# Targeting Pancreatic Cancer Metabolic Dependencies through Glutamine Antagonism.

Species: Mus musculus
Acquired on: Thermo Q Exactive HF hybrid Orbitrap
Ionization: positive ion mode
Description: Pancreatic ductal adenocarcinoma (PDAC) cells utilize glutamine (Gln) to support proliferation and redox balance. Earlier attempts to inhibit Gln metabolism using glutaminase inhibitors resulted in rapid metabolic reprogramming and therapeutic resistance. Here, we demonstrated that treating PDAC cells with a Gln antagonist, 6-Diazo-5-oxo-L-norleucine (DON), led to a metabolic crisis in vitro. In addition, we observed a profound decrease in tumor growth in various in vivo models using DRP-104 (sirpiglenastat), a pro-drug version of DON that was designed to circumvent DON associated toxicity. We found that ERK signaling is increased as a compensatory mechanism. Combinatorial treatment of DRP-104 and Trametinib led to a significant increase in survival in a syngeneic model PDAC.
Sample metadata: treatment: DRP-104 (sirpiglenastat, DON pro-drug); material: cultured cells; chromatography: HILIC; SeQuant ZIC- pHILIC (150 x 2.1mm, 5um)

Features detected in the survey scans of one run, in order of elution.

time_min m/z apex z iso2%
0.27 114.0915 1.1e6 1 -
0.27 123.0553 6.1e5 1 -
0.27 213.0980 5.6e5 - -
0.31 163.1327 3.6e5 - -
0.38 213.0980 9.4e5 - -
0.54 213.0979 1.2e6 - -
0.71 213.0978 1.3e6 - -
1.07 98.0716 3.5e5 - -
1.13 168.0686 1.2e6 - -
1.23 233.9145 4.1e5 - -
1.23 235.9125 3.9e5 - -
1.38 213.0978 1.2e6 - -
1.50 213.0978 1.1e6 - -
1.82 213.0979 1.2e6 - -
1.82 445.1635 5.8e5 - -
1.82 235.0798 3.1e5 - -
1.91 234.0766 4.7e6 - -
2.07 250.0504 1.1e6 - -
2.09 146.9801 2.3e6 1 -
2.14 213.0979 2.7e6 1 3
2.14 214.0904 1.6e6 1 -
2.18 339.2885 2.4e6 1 -
2.20 790.5565 1.2e6 1 11
2.20 627.5330 1.2e6 1 -
2.20 603.5329 7.4e5 1 -
2.20 629.5489 6.0e5 1 -
2.20 904.5877 5.6e5 1 -
2.20 762.5258 4.6e5 1 -
2.20 625.5167 4.2e5 1 -
2.20 577.5171 3.6e5 1 -
2.20 385.2728 2.6e5 1 -
2.23 369.3506 4.5e5 1 -
2.23 788.5420 3.9e5 1 -
2.23 775.6025 2.9e5 - -
2.23 601.5176 2.7e5 1 -
2.25 746.6040 1.4e7 1 -
2.25 788.6135 5.9e6 1 9
2.25 773.6226 2.9e6 1 -
2.25 703.5728 2.2e6 - -
2.25 814.6293 1.5e6 - -
2.25 720.5872 1.3e6 1 12
2.25 732.5871 4.9e5 - -
2.25 800.6502 4.3e5 - -
2.25 811.6655 3.2e5 1 -
2.29 734.5635 1.3e6 1 9
2.29 796.6186 1.0e6 1 -
2.29 692.5569 8.1e5 - -
2.29 121.8261 2.9e5 - -
2.32 504.3221 4.5e5 1 -
2.32 121.8486 3.3e5 - -
2.32 121.8711 3.1e5 - -
2.32 77.9943 2.8e5 - -
2.36 391.2835 3.5e7 1 -
2.36 149.0231 2.2e7 1 -
2.36 184.0730 4.2e6 1 -
2.36 190.0496 1.5e6 1 -
2.36 279.1585 1.4e6 1 -
2.36 121.0285 7.4e5 - -
2.36 167.0335 4.8e5 - -
2.36 371.1003 4.0e5 - -
2.36 628.1928 3.1e5 - -
2.36 71.0862 3.1e5 - -
2.36 113.1326 3.0e5 - -
2.36 793.5906 2.7e5 - -
2.39 772.6194 6.8e6 - -
2.39 810.5981 1.4e6 1 -
2.39 748.6114 1.1e6 1 -
2.39 716.5565 9.2e5 1 -
2.39 472.1117 8.8e5 1 50
2.39 815.6328 7.1e5 1 -
2.39 718.5371 5.5e5 1 -
2.39 308.0428 5.4e5 - -
2.39 701.5571 4.9e5 1 -
2.39 124.9998 4.5e5 - -
2.39 693.5604 3.7e5 1 -
2.39 121.8698 3.4e5 - -
2.39 750.5410 3.4e5 1 -
2.39 77.9939 3.3e5 - -
2.39 702.2113 3.3e5 1 48
2.39 371.3149 3.3e5 - -
2.39 776.2301 2.9e5 1 53
2.43 760.5832 2.7e7 1 9
2.43 786.5990 1.8e7 1 -
2.43 732.5523 1.6e7 1 -
2.43 758.5680 1.3e7 1 -
2.43 718.5727 5.8e6 1 -
2.43 704.5204 2.7e6 1 -
2.43 419.3719 2.3e6 1 -
2.43 770.6037 2.3e6 1 -
2.43 730.5362 2.3e6 1 -
2.43 706.5364 2.2e6 1 10
2.43 782.5671 1.7e6 1 -
2.43 768.5877 1.5e6 1 -
2.43 808.5824 1.5e6 1 -
2.43 794.6031 1.4e6 1 -
2.43 324.3253 1.3e6 1 -
2.43 746.5680 1.2e6 1 -
2.43 812.6143 9.8e5 1 -
2.43 452.3203 9.0e5 1 -
2.43 678.5044 9.0e5 1 -
2.43 756.5518 7.9e5 1 -
2.43 704.5762 7.8e5 1 9
2.43 772.5833 7.3e5 1 -
2.43 742.5723 6.3e5 1 -
2.43 663.4514 5.8e5 1 -
2.43 744.5526 5.0e5 1 -
2.43 806.5666 4.8e5 1 -
2.43 780.5515 4.8e5 1 -
2.43 836.6137 4.1e5 1 -
2.43 766.5722 3.9e5 1 -
2.43 834.5977 3.9e5 1 -
2.43 832.5820 3.8e5 1 -
2.43 680.4783 2.7e5 1 -
2.46 338.3409 1.1e7 1 2
2.46 744.5884 5.1e6 1 -
2.46 434.3829 4.2e6 1 -
2.46 312.3253 2.8e6 1 -
2.46 784.5829 2.7e6 1 -
2.46 436.3985 2.0e6 1 4
2.46 401.3404 9.5e5 1 9
2.46 336.3251 6.2e5 1 -
2.46 774.5976 5.8e5 - -
2.46 352.3563 5.7e5 1 -
2.46 690.5408 5.6e5 1 -
2.46 792.5877 5.5e5 - -
2.46 724.5254 4.8e5 1 -
2.46 121.8472 3.4e5 - -
2.46 352.3199 3.1e5 1 -
2.46 121.8250 3.1e5 - -
2.46 752.5565 3.0e5 1 -
2.46 77.9713 2.7e5 - -
2.50 284.2941 6.2e6 1 1
2.50 417.3564 4.3e6 1 -
2.50 77.9935 2.9e5 - -
2.56 391.3407 1.0e7 1 3
2.56 393.2850 9.8e6 1 2
2.56 408.3673 6.9e6 1 -
2.56 406.3515 6.4e5 1 -
2.56 389.3252 6.0e5 1 -
2.56 413.3224 4.7e5 1 -
2.56 310.3095 3.0e5 - -
2.56 77.9721 2.9e5 - -
2.59 376.2585 6.3e6 1 2
2.59 343.3197 4.3e5 1 -
2.63 121.8498 3.5e5 - -
2.63 121.8714 2.9e5 - -
2.65 363.3094 1.1e6 1 -
2.65 380.3359 5.4e5 1 -
2.65 550.3849 4.2e5 - -
2.65 526.3122 4.0e5 1 -
2.65 228.2318 3.0e5 - -
2.65 121.8283 2.9e5 - -
2.65 77.9958 2.7e5 - -
2.69 98.9844 3.6e5 - -
2.69 329.0043 3.0e5 - -
2.69 327.0071 2.8e5 - -
2.69 583.3221 2.7e5 1 -
2.75 177.0543 5.0e6 1 -
2.75 256.2628 5.3e5 1 -
2.75 524.2966 5.0e5 1 -
2.75 414.2011 3.9e5 1 -
2.78 223.0961 1.2e6 - -
2.78 121.8481 2.8e5 - -
2.78 121.8261 2.8e5 - -
2.81 172.1153 3.6e5 - -
2.84 158.1537 4.3e5 - -
2.84 464.3120 2.8e5 - -
2.87 228.1954 2.3e6 1 -
2.87 331.2040 1.2e6 1 -
2.87 335.2111 9.7e5 1 -
2.87 272.1308 9.1e5 1 -
2.87 276.1380 7.5e5 1 -
2.87 309.2263 6.5e5 1 -
2.87 466.3276 3.4e5 - -
2.89 207.1588 7.5e5 1 11
2.89 510.3904 5.9e5 - -
2.91 525.3728 5.0e5 - -
2.91 482.3226 4.3e5 1 -
2.93 522.3541 5.6e6 1 -
2.93 251.1847 1.0e6 1 -
2.93 149.0594 3.6e5 - -
2.93 163.1326 2.7e5 - -
2.96 438.2965 6.9e5 1 -
2.96 480.3069 5.1e5 - -
2.98 496.3384 7.1e6 1 -
2.98 482.3590 2.5e6 1 4
2.98 524.3696 1.9e6 - -
2.98 508.3747 1.7e6 1 -
2.98 494.3226 1.5e6 1 -
2.98 480.3432 4.3e5 - -
3.01 468.3069 8.7e5 - -
3.01 239.0301 3.3e5 - -
3.03 171.1488 8.2e5 - -
3.03 216.1954 7.6e5 1 -
3.03 183.1013 3.5e5 - -
3.03 88.0220 2.7e5 - -
3.08 226.1796 1.9e6 1 -
3.08 244.1901 7.9e5 1 -
3.14 184.0729 2.2e6 - -
3.14 193.1432 6.0e5 1 -
3.20 86.0969 2.8e5 - -
3.23 156.1380 5.3e6 1 -
3.23 130.0646 3.6e5 - -
3.27 168.0686 4.0e5 - -
3.27 265.1637 3.6e5 - -
3.29 372.1544 5.0e7 1 2
3.29 229.0966 3.6e6 1 -
3.29 144.0652 3.1e6 1 -
3.29 201.1018 2.7e6 1 -
3.29 243.0969 2.7e6 1 -
3.29 255.0968 2.4e6 1 -
3.29 159.0913 2.3e6 1 -
3.29 130.0648 1.3e6 1 -
3.29 400.1601 1.2e6 1 -
3.29 422.1417 7.7e5 1 -
3.29 239.1483 7.2e5 - -
3.29 167.1063 6.0e5 - -
3.29 176.0737 5.6e5 - -
3.29 354.1435 4.5e5 - -
3.29 180.0808 4.0e5 - -
3.29 186.0757 2.9e5 - -
3.29 116.0706 2.9e5 - -
3.29 187.0862 2.8e5 - -
3.29 121.8502 2.7e5 - -
3.33 250.9872 2.7e5 - -
3.35 195.1224 3.9e5 - -
3.39 300.9914 3.4e6 1 10
3.41 300.2888 2.9e5 1 -
3.52 114.0914 2.0e6 1 -
3.56 214.0903 1.8e6 - -
3.65 234.0765 6.6e5 1 -
3.72 168.0685 3.8e5 - -
3.78 270.9411 3.4e5 - -
3.80 167.9932 6.5e6 1 6
3.83 184.0729 1.6e6 - -
3.85 100.0759 4.6e5 - -
3.85 151.0961 3.7e5 1 -
3.97 183.9882 4.3e5 - -
4.03 184.0729 1.6e6 - -
4.03 233.9143 2.7e5 - -
4.32 123.0303 7.3e5 1 -
4.35 123.1043 3.3e5 - -
4.35 121.8709 2.6e5 - -
4.38 79.0217 1.0e7 1 5
4.38 119.0603 7.2e5 - -
4.41 123.0305 1.0e6 1 -
4.41 96.0447 3.0e5 - -
4.44 80.0500 1.2e6 1 -
4.44 79.0419 2.9e5 - -
4.46 123.0552 2.4e8 1 -
4.46 119.0604 7.9e5 1 -
4.46 121.8267 3.1e5 1 -
4.46 121.8717 2.9e5 - -
4.46 77.9720 2.8e5 - -
4.48 124.0522 1.7e6 - -
4.48 77.9945 2.9e5 - -
4.48 121.8486 2.9e5 - -
4.51 123.0308 8.2e5 - -
4.51 168.0685 6.8e5 - -
4.51 123.0790 4.8e5 - -
4.51 123.1048 2.8e5 - -
4.55 123.0062 2.9e5 - -
4.55 121.8482 2.7e5 - -
4.59 123.0302 5.7e5 - -
4.61 167.0924 3.1e6 - -
4.61 109.0761 4.4e5 1 -
4.68 247.1070 4.2e6 1 -
4.68 188.0702 7.0e5 1 -
4.68 159.0914 3.6e5 - -
4.72 201.1018 7.7e5 1 -
4.74 229.0966 3.5e5 - -
4.76 168.0686 7.0e5 1 -
4.79 250.0928 4.0e5 - -
4.81 180.0443 5.4e5 - -
4.85 211.0976 1.7e6 - -
4.87 176.0373 6.4e5 - -
5.12 813.6811 6.4e5 - -
5.19 152.0703 8.5e5 1 -
5.21 170.0808 5.1e6 1 -
5.28 114.0914 4.5e5 1 -
5.35 271.0739 6.7e5 - -
5.38 168.0653 7.3e5 1 -
5.40 140.1431 7.7e5 - -
5.40 150.0547 7.1e5 1 -
5.43 124.0392 3.2e5 1 -
5.80 213.0978 3.3e6 1 -
5.84 136.0616 7.6e5 1 -
5.88 268.1033 5.5e6 1 -
6.08 134.0268 1.6e6 1 2
6.10 138.0339 1.3e6 - -
6.10 88.0220 6.8e5 1 4
6.10 150.1122 2.9e5 1 -
6.12 91.0257 5.0e5 - -
6.19 138.1275 3.6e5 1 -
6.21 171.1489 3.5e5 - -
6.23 220.1174 6.9e6 1 1
6.23 223.9492 8.0e5 - -
6.29 154.0608 9.2e6 1 -
6.29 225.9475 2.8e5 - -
6.36 92.0373 4.3e5 - -
6.36 186.1234 3.2e5 - -
6.36 128.0705 3.2e5 - -
6.36 149.0231 2.9e5 - -
6.40 213.0978 4.0e6 - -
6.42 218.1382 2.8e5 1 -
6.49 114.0663 1.0e6 1 -
6.56 112.1122 4.8e5 1 -
6.66 146.1172 4.9e5 - -
6.68 213.0977 4.9e6 - -
6.71 113.0346 3.6e6 1 1
6.71 235.0797 3.2e5 - -
6.79 234.0764 5.0e6 - -
6.79 250.0503 5.9e5 - -
6.79 115.0866 4.3e5 - -
6.79 814.6841 3.7e5 - -
6.81 120.0807 2.9e7 1 -
6.81 118.0651 8.5e5 1 -
6.81 144.0805 2.7e5 1 -
6.84 166.0859 3.5e7 1 -
6.84 176.1130 2.8e7 - -
6.84 129.1045 1.9e7 - -
6.84 171.1124 2.3e6 - -
6.84 103.0544 2.2e6 1 -
6.84 111.0811 1.5e6 - -
6.84 128.1011 1.3e6 - -
6.84 124.0851 3.7e5 - -
6.86 175.1098 1.9e6 - -
6.86 149.0594 2.7e5 - -
6.88 168.0685 5.7e5 - -
6.90 302.1235 7.4e5 1 -
6.92 312.1507 6.5e5 - -
6.95 137.0745 5.1e5 1 -
6.97 159.0274 3.2e6 - -
6.99 137.0455 1.3e8 1 -
6.99 119.0352 3.0e5 - -
7.01 138.0426 1.9e6 1 -
7.01 114.0550 5.2e5 - -
7.03 137.0749 5.1e5 - -
7.03 110.0349 2.7e5 - -
7.20 188.1278 4.9e5 1 -
7.29 139.0977 2.5e6 - -
7.37 133.1051 1.8e6 1 -
7.37 87.1002 5.7e5 - -
7.37 209.0919 4.7e5 1 -
7.37 445.1630 3.4e5 1 9
7.39 138.1155 4.7e5 - -
7.52 204.1227 1.6e6 1 -
7.52 112.0870 2.9e5 - -
7.57 502.1555 2.9e5 1 -
7.59 291.0691 3.7e6 1 -
7.59 95.0607 1.1e6 - -
7.59 307.0428 7.4e5 1 -
7.61 213.0978 5.3e6 - -
7.65 537.1666 5.9e5 1 -
7.67 156.0765 2.3e6 1 -
7.67 137.0164 4.0e5 - -
7.67 137.0740 3.5e5 - -
7.70 138.0426 1.6e6 1 -
7.70 559.1485 1.2e6 1 5
7.72 137.0456 1.1e8 - -
7.72 269.0873 1.1e7 1 -
7.72 110.0350 3.9e5 - -
7.74 130.0498 7.3e6 1 1
7.74 84.0449 1.1e6 1 -
7.77 137.0745 4.0e5 - -
7.79 91.1073 2.7e5 - -
7.81 132.1018 3.0e7 1 -
7.81 86.0969 1.7e7 1 -
7.81 92.1106 1.1e7 - -
7.81 138.1154 4.2e5 - -
7.83 139.1188 1.9e7 - -
7.83 87.1002 9.0e5 - -
7.86 118.0863 2.7e6 1 -
7.99 168.0687 3.1e5 - -
8.08 213.0978 5.3e6 - -
8.08 104.0531 1.9e6 - -
8.11 150.0581 1.8e7 1 4
8.11 133.0317 7.0e6 1 3
8.11 109.0635 2.9e6 - -
8.11 88.0761 3.9e5 - -
8.11 140.0441 3.1e5 - -
8.13 156.0719 2.8e7 1 4
8.13 138.0484 1.0e7 - -
8.13 188.0703 5.2e6 1 -
8.13 205.0968 3.1e6 1 -
8.13 155.0686 1.1e6 - -
8.13 107.0656 3.7e5 - -
8.13 102.0552 2.7e5 - -
8.17 214.0903 3.4e6 - -
8.17 88.0762 3.3e5 - -
8.30 445.1631 5.8e5 1 -
8.32 139.0500 4.6e5 - -
8.32 168.0687 4.1e5 - -
8.37 213.0978 5.3e6 1 -
8.43 244.0923 1.9e6 1 -
8.43 266.0740 6.9e5 1 -
8.43 487.1762 4.6e5 1 -
8.43 455.1786 3.9e5 1 -
8.45 112.0507 6.9e6 1 -
8.45 92.0373 3.7e5 - -
